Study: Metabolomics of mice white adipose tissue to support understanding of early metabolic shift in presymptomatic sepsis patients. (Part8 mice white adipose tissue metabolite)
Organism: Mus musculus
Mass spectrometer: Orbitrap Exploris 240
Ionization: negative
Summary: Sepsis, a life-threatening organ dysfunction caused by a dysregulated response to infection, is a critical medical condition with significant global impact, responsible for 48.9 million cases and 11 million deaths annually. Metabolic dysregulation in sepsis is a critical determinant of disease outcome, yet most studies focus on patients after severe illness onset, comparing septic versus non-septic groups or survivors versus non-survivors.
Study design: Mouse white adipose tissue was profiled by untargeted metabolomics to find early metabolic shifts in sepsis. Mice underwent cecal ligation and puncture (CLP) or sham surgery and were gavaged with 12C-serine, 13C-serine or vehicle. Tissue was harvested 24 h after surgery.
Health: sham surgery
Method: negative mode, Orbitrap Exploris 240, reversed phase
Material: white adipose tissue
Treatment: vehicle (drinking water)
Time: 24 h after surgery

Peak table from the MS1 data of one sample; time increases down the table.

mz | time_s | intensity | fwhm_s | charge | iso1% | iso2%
431.107 | 557 | 8.3e4 | 3 | - | - | -
423.075 | 557 | 8.3e4 | 3 | - | - | -
447.093 | 557 | 5.7e4 | 3 | - | - | -
461.179 | 557 | 4.7e4 | 3 | - | - | -
490.132 | 557 | 4.4e4 | 3 | - | - | -
404.955 | 557 | 3.6e4 | 5 | - | - | -
445.092 | 557 | 3.5e4 | 3 | - | - | -
452.108 | 557 | 3.0e4 | 4 | - | - | -
285.940 | 557 | 2.8e4 | 7 | - | - | -
186.114 | 557 | 2.8e4 | 8 | - | - | -
380.922 | 557 | 4.0e4 | 39 | - | - | -
519.778 | 557 | 3.7e4 | 14 | - | - | -
608.735 | 557 | 3.4e4 | 12 | - | - | -
159.887 | 557 | 3.1e4 | 9 | - | - | -
324.908 | 557 | 3.0e4 | 18 | - | - | -
517.779 | 557 | 2.8e4 | 10 | - | - | -
152.978 | 557 | 2.8e4 | 14 | - | - | -
793.690 | 558 | 3.3e4 | 19 | - | - | -
219.951 | 559 | 9.4e4 | 16 | - | - | -
384.935 | 559 | 4.1e4 | 38 | - | - | -
238.858 | 559 | 3.9e4 | 43 | - | - | -
321.872 | 559 | 3.4e4 | 7 | - | - | -
538.801 | 559 | 3.3e4 | 4 | - | - | -
576.863 | 559 | 2.9e4 | 13 | - | - | -
114.949 | 559 | 2.8e4 | 6 | - | - | -
240.855 | 559 | 2.7e4 | 7 | - | - | -
250.145 | 559 | 7.9e4 | 4 | - | - | -
371.292 | 559 | 6.6e4 | 3 | - | - | -
464.803 | 559 | 4.9e4 | 14 | - | - | -
186.934 | 559 | 4.7e4 | 35 | - | - | -
790.695 | 559 | 3.6e4 | 5 | - | - | -
248.922 | 559 | 3.3e4 | 21 | - | - | -
162.934 | 559 | 3.1e4 | 8 | - | - | -
171.947 | 559 | 2.8e4 | 12 | - | - | -
102.934 | 560 | 7.9e4 | 7 | - | - | -
160.977 | 560 | 4.9e4 | 57 | - | - | -
121.923 | 560 | 3.1e4 | 14 | - | - | -
778.711 | 560 | 2.9e4 | 22 | - | - | -
223.951 | 561 | 3.5e4 | 6 | - | - | -
357.922 | 561 | 3.4e4 | 9 | - | - | -
544.819 | 561 | 2.9e4 | 5 | - | - | -
488.807 | 561 | 2.6e4 | 4 | - | - | -
616.767 | 561 | 4.0e4 | 7 | - | - | -
538.827 | 561 | 3.5e4 | 5 | - | - | -
518.831 | 561 | 3.4e4 | 12 | - | - | -
231.871 | 562 | 4.4e4 | 63 | - | - | -
669.750 | 562 | 4.0e4 | 50 | - | - | -
539.825 | 562 | 3.1e4 | 4 | - | - | -
262.858 | 562 | 3.0e4 | 4 | - | - | -
347.841 | 562 | 2.8e4 | 7 | - | - | -
167.924 | 562 | 2.8e4 | 5 | - | - | -
562.778 | 562 | 2.6e4 | 5 | - | - | -
276.896 | 562 | 3.2e4 | 24 | - | - | -
598.780 | 562 | 3.0e4 | 12 | - | - | -
679.705 | 562 | 2.7e4 | 14 | - | - | -
672.779 | 563 | 3.4e4 | 6 | - | - | -
766.695 | 563 | 2.8e4 | 8 | - | - | -
165.844 | 563 | 2.7e4 | 6 | - | - | -
550.800 | 563 | 2.7e4 | 4 | - | - | -
102.934 | 564 | 7.7e4 | 8 | - | - | -
288.937 | 564 | 3.1e4 | 6 | - | - | -
348.839 | 564 | 3.1e4 | 18 | - | - | -
212.921 | 564 | 4.4e4 | 9 | - | - | -
186.114 | 564 | 3.4e4 | 5 | - | - | -
141.936 | 564 | 3.3e4 | 25 | - | - | -
538.801 | 564 | 3.3e4 | 28 | - | - | -
507.876 | 564 | 3.2e4 | 23 | - | - | -
314.848 | 564 | 3.2e4 | 7 | - | - | -
494.192 | 565 | 9.9e4 | 11 | - | - | -
486.161 | 565 | 3.9e4 | 8 | - | - | -
570.211 | 565 | 3.6e4 | 10 | - | - | -
648.155 | 565 | 3.5e4 | 8 | - | - | -
361.167 | 566 | 8.9e4 | 3 | - | - | -
515.201 | 566 | 7.5e4 | 10 | - | - | -
378.157 | 566 | 7.3e4 | 3 | - | - | -
554.168 | 566 | 4.4e4 | 10 | - | - | -
506.176 | 566 | 4.3e4 | 8 | - | - | -
384.874 | 566 | 3.5e4 | 20 | - | - | -
574.226 | 566 | 2.8e4 | 7 | - | - | -
219.950 | 566 | 8.7e4 | 5 | - | - | -
518.143 | 566 | 4.8e4 | 9 | - | - | -
531.187 | 566 | 4.4e4 | 10 | - | - | -
545.273 | 566 | 3.2e4 | 10 | - | - | -
89.941 | 566 | 3.2e4 | 8 | - | - | -
275.879 | 566 | 3.1e4 | 11 | - | - | -
182.902 | 566 | 2.8e4 | 7 | - | - | -
794.085 | 567 | 1.0e5 | 9 | 1 | 46 | 40
410.162 | 567 | 9.9e4 | 7 | - | - | -
607.090 | 567 | 6.8e4 | 7 | - | - | -
784.056 | 567 | 5.7e4 | 14 | - | - | -
495.195 | 567 | 4.0e4 | 10 | - | - | -
309.857 | 567 | 3.8e4 | 22 | - | - | -
266.896 | 567 | 3.5e4 | 17 | - | - | -
403.850 | 567 | 3.4e4 | 7 | - | - | -
159.887 | 567 | 3.1e4 | 17 | - | - | -
560.183 | 567 | 2.8e4 | 10 | - | - | -
530.187 | 567 | 2.7e4 | 5 | - | - | -
461.160 | 568 | 1.3e5 | 6 | - | - | -
539.102 | 568 | 1.1e5 | 7 | - | - | -
675.078 | 568 | 7.3e4 | 6 | - | - | -
564.197 | 568 | 7.2e4 | 12 | 1 | 49 | -
415.318 | 568 | 6.7e4 | 3 | - | - | -
457.298 | 568 | 6.3e4 | 9 | - | - | -
507.170 | 568 | 6.0e4 | 8 | - | - | -
529.147 | 568 | 5.4e4 | 7 | - | - | -
520.140 | 568 | 5.2e4 | 8 | - | - | -
349.867 | 568 | 4.9e4 | 42 | - | - | -
199.887 | 568 | 4.9e4 | 53 | - | - | -
517.779 | 568 | 3.2e4 | 4 | - | - | -
146.884 | 568 | 3.0e4 | 13 | - | - | -
136.906 | 568 | 2.9e4 | 39 | - | - | -
227.887 | 568 | 2.8e4 | 8 | - | - | -
181.907 | 568 | 2.6e4 | 7 | - | - | -
471.115 | 568 | 1.1e5 | 6 | - | - | -
505.173 | 568 | 1.1e5 | 11 | - | - | -
223.901 | 568 | 1.0e5 | 13 | - | - | -
355.850 | 568 | 4.6e4 | 26 | - | - | -
463.890 | 568 | 4.0e4 | 5 | - | - | -
179.903 | 568 | 3.0e4 | 8 | - | - | -
666.060 | 569 | 6.7e4 | 5 | - | - | -
541.824 | 569 | 4.1e4 | 109 | - | - | -
529.186 | 569 | 4.0e4 | 8 | - | - | -
407.879 | 569 | 3.4e4 | 15 | - | - | -
147.942 | 569 | 3.2e4 | 44 | - | - | -
133.904 | 569 | 2.7e4 | 9 | - | - | -
209.929 | 569 | 2.7e4 | 5 | - | - | -
224.909 | 570 | 4.0e4 | 17 | - | - | -
544.819 | 570 | 3.6e4 | 46 | - | - | -
102.934 | 570 | 9.4e4 | 7 | - | - | -
187.098 | 570 | 3.7e4 | 18 | - | - | -
141.936 | 570 | 3.5e4 | 14 | - | - | -
502.134 | 570 | 3.1e4 | 5 | - | - | -
219.950 | 571 | 9.4e4 | 12 | - | - | -
145.923 | 571 | 8.7e4 | 13 | - | - | -
241.914 | 571 | 5.5e4 | 28 | - | - | -
171.947 | 571 | 5.2e4 | 12 | - | - | -
285.853 | 571 | 3.5e4 | 12 | - | - | -
132.923 | 571 | 3.3e4 | 3 | - | - | -
187.873 | 571 | 3.2e4 | 16 | - | - | -
678.797 | 571 | 3.1e4 | 10 | - | - | -
210.867 | 572 | 6.2e4 | 95 | - | - | -
327.906 | 572 | 3.4e4 | 7 | - | - | -
591.986 | 572 | 3.3e4 | 3 | - | - | -
128.871 | 572 | 2.8e4 | 5 | - | - | -
388.890 | 572 | 2.8e4 | 16 | - | - | -
192.890 | 573 | 3.7e4 | 37 | - | - | -
157.863 | 573 | 3.2e4 | 13 | - | - | -
372.900 | 573 | 3.2e4 | 6 | - | - | -
305.870 | 573 | 3.1e4 | 11 | - | - | -
147.935 | 573 | 2.8e4 | 14 | - | - | -
318.891 | 573 | 2.7e4 | 5 | - | - | -
617.358 | 574 | 9.1e4 | 5 | - | - | -
289.895 | 574 | 5.1e4 | 77 | - | - | -
489.825 | 574 | 4.7e4 | 29 | - | - | -
209.919 | 574 | 4.4e4 | 13 | - | - | -
270.971 | 574 | 4.3e4 | 70 | - | - | -
214.880 | 574 | 3.6e4 | 18 | - | - | -
158.893 | 574 | 3.1e4 | 17 | - | - | -
204.897 | 574 | 2.9e4 | 12 | - | - | -
123.911 | 574 | 2.9e4 | 5 | - | - | -
149.004 | 574 | 3.7e4 | 15 | - | - | -
398.887 | 574 | 3.1e4 | 16 | - | - | -
159.008 | 574 | 3.1e4 | 12 | - | - | -
173.876 | 574 | 3.1e4 | 15 | - | - | -
458.862 | 575 | 4.3e4 | 48 | - | - | -
617.768 | 575 | 4.1e4 | 22 | - | - | -
119.033 | 575 | 3.4e4 | 9 | - | - | -
519.779 | 575 | 3.4e4 | 25 | - | - | -
344.864 | 575 | 2.7e4 | 14 | - | - | -
661.384 | 576 | 7.9e4 | 4 | - | - | -
406.862 | 576 | 4.8e4 | 9 | - | - | -
130.984 | 576 | 3.8e4 | 14 | - | - | -
314.849 | 576 | 3.6e4 | 5 | - | - | -
333.865 | 576 | 3.4e4 | 10 | - | - | -
778.711 | 576 | 3.2e4 | 15 | - | - | -
535.808 | 576 | 2.9e4 | 9 | - | - | -
518.831 | 576 | 2.8e4 | 11 | - | - | -
230.905 | 576 | 2.7e4 | 4 | - | - | -
579.814 | 576 | 2.6e4 | 6 | - | - | -
251.938 | 576 | 4.4e4 | 54 | - | - | -
271.874 | 576 | 3.2e4 | 28 | - | - | -
102.933 | 577 | 7.3e4 | 3 | - | - | -
189.889 | 577 | 3.9e4 | 20 | - | - | -
176.949 | 577 | 3.4e4 | 10 | - | - | -
527.808 | 577 | 3.1e4 | 7 | - | - | -
212.921 | 578 | 5.1e4 | 13 | - | - | -
256.867 | 578 | 4.3e4 | 60 | - | - | -
189.940 | 578 | 4.0e4 | 7 | - | - | -
517.779 | 578 | 3.7e4 | 48 | - | - | -
394.175 | 578 | 3.7e4 | 3 | - | - | -
748.724 | 578 | 3.4e4 | 9 | - | - | -
394.818 | 578 | 3.1e4 | 6 | - | - | -
191.946 | 578 | 3.1e4 | 14 | - | - | -
165.894 | 578 | 3.1e4 | 8 | - | - | -
367.877 | 578 | 2.7e4 | 5 | - | - | -
705.410 | 578 | 5.8e4 | 3 | - | - | -
147.939 | 578 | 3.9e4 | 26 | - | - | -
451.808 | 578 | 3.2e4 | 8 | - | - | -
591.762 | 578 | 3.1e4 | 9 | - | - | -
790.694 | 578 | 2.7e4 | 9 | - | - | -
223.901 | 579 | 1.3e5 | 11 | - | - | -
274.960 | 579 | 4.7e4 | 47 | - | - | -
87.925 | 579 | 4.7e4 | 74 | - | - | -
355.850 | 579 | 3.5e4 | 3 | - | - | -
89.941 | 579 | 3.4e4 | 14 | - | - | -
766.695 | 579 | 3.0e4 | 9 | - | - | -
594.838 | 580 | 3.7e4 | 9 | - | - | -
321.872 | 580 | 3.1e4 | 25 | - | - | -
324.846 | 580 | 2.7e4 | 6 | - | - | -
261.881 | 580 | 2.6e4 | 7 | - | - | -
678.797 | 580 | 3.8e4 | 15 | - | - | -
384.874 | 580 | 3.5e4 | 11 | - | - | -
319.890 | 580 | 3.0e4 | 15 | - | - | -
348.839 | 580 | 2.9e4 | 18 | - | - | -
123.911 | 580 | 2.7e4 | 6 | - | - | -
219.951 | 581 | 9.6e4 | 9 | - | - | -
162.933 | 581 | 4.5e4 | 10 | - | - | -
398.887 | 581 | 3.3e4 | 13 | - | - | -
288.936 | 581 | 3.1e4 | 5 | - | - | -
181.907 | 581 | 2.7e4 | 4 | - | - | -
384.935 | 582 | 6.1e4 | 15 | - | - | -
436.060 | 582 | 4.1e4 | 3 | - | - | -
446.089 | 582 | 4.0e4 | 3 | - | - | -
530.792 | 582 | 3.7e4 | 13 | - | - | -
343.893 | 582 | 3.5e4 | 11 | - | - | -
452.923 | 582 | 4.7e4 | 46 | - | - | -
744.783 | 582 | 3.3e4 | 14 | - | - | -
292.884 | 582 | 3.0e4 | 6 | - | - | -
325.907 | 583 | 4.1e4 | 51 | - | - | -
644.850 | 583 | 2.6e4 | 5 | - | - | -
619.767 | 583 | 5.2e4 | 23 | - | - | -
407.879 | 583 | 2.8e4 | 5 | - | - | -
246.908 | 583 | 2.6e4 | 6 | - | - | -
219.951 | 584 | 1.0e5 | 3 | - | - | -
223.901 | 584 | 9.9e4 | 9 | - | - | -
126.874 | 584 | 4.3e4 | 66 | - | - | -
494.816 | 584 | 3.3e4 | 8 | - | - | -
365.884 | 584 | 3.1e4 | 18 | - | - | -
483.792 | 584 | 2.8e4 | 13 | - | - | -
236.920 | 584 | 2.6e4 | 17 | - | - | -
102.934 | 585 | 7.5e4 | 11 | - | - | -
305.860 | 585 | 4.2e4 | 113 | - | - | -
527.807 | 585 | 3.5e4 | 4 | - | - | -
262.858 | 585 | 3.2e4 | 7 | - | - | -
489.825 | 585 | 4.2e4 | 66 | - | - | -
192.890 | 585 | 3.6e4 | 10 | - | - | -
539.825 | 585 | 3.6e4 | 7 | - | - | -
236.879 | 585 | 3.0e4 | 10 | - | - | -
402.851 | 585 | 3.0e4 | 9 | - | - | -
179.903 | 585 | 2.7e4 | 10 | - | - | -
216.870 | 586 | 3.8e4 | 26 | - | - | -
471.326 | 586 | 3.5e4 | 3 | - | - | -
204.974 | 586 | 3.5e4 | 13 | - | - | -
159.887 | 586 | 3.3e4 | 9 | - | - | -
312.837 | 587 | 6.2e4 | 9 | - | - | -
83.931 | 587 | 5.7e4 | 24 | - | - | -
550.799 | 587 | 3.9e4 | 17 | - | - | -
284.878 | 587 | 3.5e4 | 24 | - | - | -
142.929 | 587 | 3.3e4 | 9 | - | - | -
75.009 | 587 | 3.2e4 | 11 | - | - | -
860.677 | 587 | 3.1e4 | 12 | - | - | -
260.902 | 587 | 3.0e4 | 11 | - | - | -
219.951 | 587 | 8.4e4 | 8 | - | - | -
132.923 | 587 | 4.4e4 | 13 | - | - | -
305.870 | 587 | 3.8e4 | 6 | - | - | -
175.962 | 588 | 6.1e4 | 5 | - | - | -
191.932 | 588 | 5.2e4 | 62 | - | - | -
224.909 | 588 | 3.7e4 | 7 | - | - | -
154.974 | 588 | 3.2e4 | 20 | - | - | -
347.841 | 588 | 2.8e4 | 7 | - | - | -
259.872 | 589 | 2.9e4 | 9 | - | - | -
432.182 | 589 | 2.8e4 | 3 | - | - | -
266.896 | 589 | 4.0e4 | 36 | - | - | -
204.897 | 589 | 3.6e4 | 14 | - | - | -
740.767 | 589 | 2.7e4 | 5 | - | - | -
414.851 | 589 | 2.7e4 | 7 | - | - | -
102.934 | 590 | 7.4e4 | 5 | - | - | -
417.849 | 590 | 4.0e4 | 9 | - | - | -
171.947 | 590 | 3.7e4 | 15 | - | - | -
690.750 | 590 | 3.7e4 | 24 | - | - | -
477.779 | 590 | 3.4e4 | 15 | - | - | -
187.097 | 590 | 3.1e4 | 10 | - | - | -
493.820 | 590 | 2.9e4 | 10 | - | - | -
346.864 | 591 | 5.0e4 | 75 | - | - | -
515.823 | 591 | 4.7e4 | 133 | - | - | -
353.213 | 591 | 3.8e4 | 3 | - | - | -
679.705 | 591 | 3.4e4 | 9 | - | - | -
407.879 | 591 | 3.4e4 | 10 | - | - | -
218.952 | 591 | 3.1e4 | 33 | - | - | -
450.842 | 591 | 3.6e4 | 11 | - | - | -
320.833 | 591 | 2.8e4 | 7 | - | - | -
582.881 | 592 | 3.6e4 | 18 | - | - | -
616.767 | 592 | 3.4e4 | 11 | - | - | -
344.864 | 593 | 3.1e4 | 8 | - | - | -
181.907 | 593 | 2.7e4 | 5 | - | - | -
223.901 | 593 | 1.1e5 | 6 | - | - | -
507.876 | 593 | 3.2e4 | 18 | - | - | -
525.772 | 593 | 3.1e4 | 7 | - | - | -
234.932 | 593 | 2.6e4 | 5 | - | - | -
557.870 | 594 | 4.4e4 | 5 | - | - | -
264.889 | 594 | 3.9e4 | 48 | - | - | -
672.780 | 594 | 3.8e4 | 24 | - | - | -
131.944 | 594 | 3.8e4 | 16 | - | - | -
538.826 | 594 | 3.2e4 | 13 | - | - | -
451.808 | 594 | 3.2e4 | 12 | - | - | -
164.896 | 594 | 3.1e4 | 9 | - | - | -
611.717 | 594 | 2.9e4 | 8 | - | - | -
261.889 | 594 | 2.7e4 | 5 | - | - | -
219.950 | 595 | 7.9e4 | 5 | - | - | -
295.882 | 595 | 4.6e4 | 68 | - | - | -
89.941 | 595 | 3.4e4 | 11 | - | - | -
221.842 | 595 | 2.8e4 | 5 | - | - | -
102.934 | 595 | 8.1e4 | 12 | - | - | -
452.923 | 595 | 4.8e4 | 21 | - | - | -
380.922 | 595 | 4.7e4 | 24 | - | - | -
228.897 | 595 | 3.2e4 | 7 | - | - | -
494.814 | 595 | 2.7e4 | 9 | - | - | -
176.949 | 596 | 4.6e4 | 53 | - | - | -
124.891 | 596 | 3.5e4 | 57 | - | - | -
251.914 | 596 | 3.1e4 | 13 | - | - | -
201.867 | 596 | 3.1e4 | 8 | - | - | -
414.851 | 596 | 2.9e4 | 7 | - | - | -
104.929 | 597 | 4.9e4 | 116 | - | - | -
480.811 | 597 | 4.3e4 | 68 | - | - | -
256.868 | 597 | 3.5e4 | 5 | - | - | -
191.946 | 597 | 2.8e4 | 11 | - | - | -
147.935 | 597 | 2.8e4 | 5 | - | - | -
203.074 | 597 | 4.9e4 | 9 | - | - | -
576.862 | 597 | 4.6e4 | 36 | - | - | -
405.193 | 597 | 4.3e4 | 3 | - | - | -
463.890 | 597 | 3.5e4 | 7 | - | - | -
333.865 | 597 | 3.5e4 | 40 | - | - | -
367.877 | 597 | 3.2e4 | 5 | - | - | -
394.818 | 597 | 3.1e4 | 11 | - | - | -
539.825 | 597 | 2.9e4 | 7 | - | - | -
350.858 | 597 | 2.8e4 | 9 | - | - | -
276.896 | 597 | 2.8e4 | 5 | - | - | -
147.947 | 598 | 4.8e4 | 100 | - | - | -
790.695 | 598 | 4.1e4 | 6 | - | - | -
141.936 | 598 | 3.8e4 | 26 | - | - | -
189.889 | 598 | 3.5e4 | 10 | - | - | -
130.984 | 598 | 3.5e4 | 13 | - | - | -
462.878 | 599 | 8.7e4 | 54 | - | - | -
392.893 | 599 | 3.3e4 | 7 | - | - | -
223.901 | 599 | 1.2e5 | 16 | - | - | -
744.784 | 599 | 3.4e4 | 15 | - | - | -
481.793 | 599 | 2.6e4 | 6 | - | - | -
219.951 | 600 | 9.6e4 | 4 | - | - | -
468.816 | 600 | 3.4e4 | 30 | - | - | -
214.926 | 600 | 3.0e4 | 14 | - | - | -
488.808 | 600 | 2.9e4 | 5 | - | - | -
117.000 | 601 | 3.3e4 | 11 | - | - | -
466.796 | 601 | 3.2e4 | 12 | - | - | -
187.098 | 601 | 3.0e4 | 9 | - | - | -
557.813 | 601 | 2.7e4 | 7 | - | - | -
233.890 | 602 | 3.7e4 | 41 | - | - | -
158.893 | 602 | 3.4e4 | 14 | - | - | -
407.188 | 603 | 1.4e5 | 8 | - | - | -
564.331 | 603 | 1.3e5 | 4 | - | - | -
219.950 | 603 | 1.0e5 | 5 | - | - | -
475.175 | 603 | 5.8e4 | 7 | - | - | -
260.902 | 603 | 3.5e4 | 9 | - | - | -
690.750 | 603 | 3.5e4 | 7 | - | - | -
355.849 | 603 | 2.9e4 | 17 | - | - | -
209.928 | 603 | 2.7e4 | 5 | - | - | -
390.099 | 603 | 7.7e4 | 4 | - | - | -
553.118 | 603 | 5.5e4 | 9 | - | - | -
424.177 | 603 | 5.0e4 | 5 | - | - | -
380.069 | 603 | 4.9e4 | 3 | - | - | -
485.131 | 603 | 4.8e4 | 8 | - | - | -
624.707 | 603 | 4.3e4 | 93 | - | - | -
611.718 | 603 | 3.5e4 | 7 | - | - | -
621.105 | 603 | 3.0e4 | 7 | - | - | -
189.940 | 603 | 2.8e4 | 16 | - | - | -
689.093 | 603 | 2.7e4 | 5 | - | - | -
341.076 | 604 | 6.3e4 | 4 | - | - | -
162.934 | 604 | 3.3e4 | 17 | - | - | -
248.922 | 604 | 3.2e4 | 30 | - | - | -
488.779 | 604 | 3.2e4 | 13 | - | - | -
309.174 | 604 | 2.9e4 | 10 | - | - | -
193.997 | 604 | 2.9e4 | 10 | - | - | -
130.939 | 604 | 2.8e4 | 5 | - | - | -
598.854 | 605 | 5.5e4 | 111 | - | - | -
417.848 | 605 | 3.7e4 | 10 | - | - | -
579.811 | 605 | 3.6e4 | 5 | - | - | -
186.934 | 605 | 3.5e4 | 64 | - | - | -
594.838 | 605 | 3.4e4 | 31 | - | - | -
130.984 | 605 | 3.4e4 | 13 | - | - | -
306.908 | 605 | 3.2e4 | 6 | - | - | -
141.868 | 605 | 3.1e4 | 9 | - | - | -
483.792 | 605 | 2.9e4 | 5 | - | - | -
494.815 | 605 | 2.8e4 | 9 | - | - | -
342.854 | 605 | 4.6e4 | 114 | - | - | -
406.862 | 605 | 4.1e4 | 111 | - | - | -
147.939 | 605 | 3.9e4 | 19 | - | - | -
182.902 | 605 | 3.6e4 | 23 | - | - | -
178.904 | 605 | 3.4e4 | 28 | - | - | -
244.884 | 605 | 3.3e4 | 7 | - | - | -
519.778 | 605 | 3.3e4 | 23 | - | - | -
204.897 | 605 | 3.1e4 | 7 | - | - | -
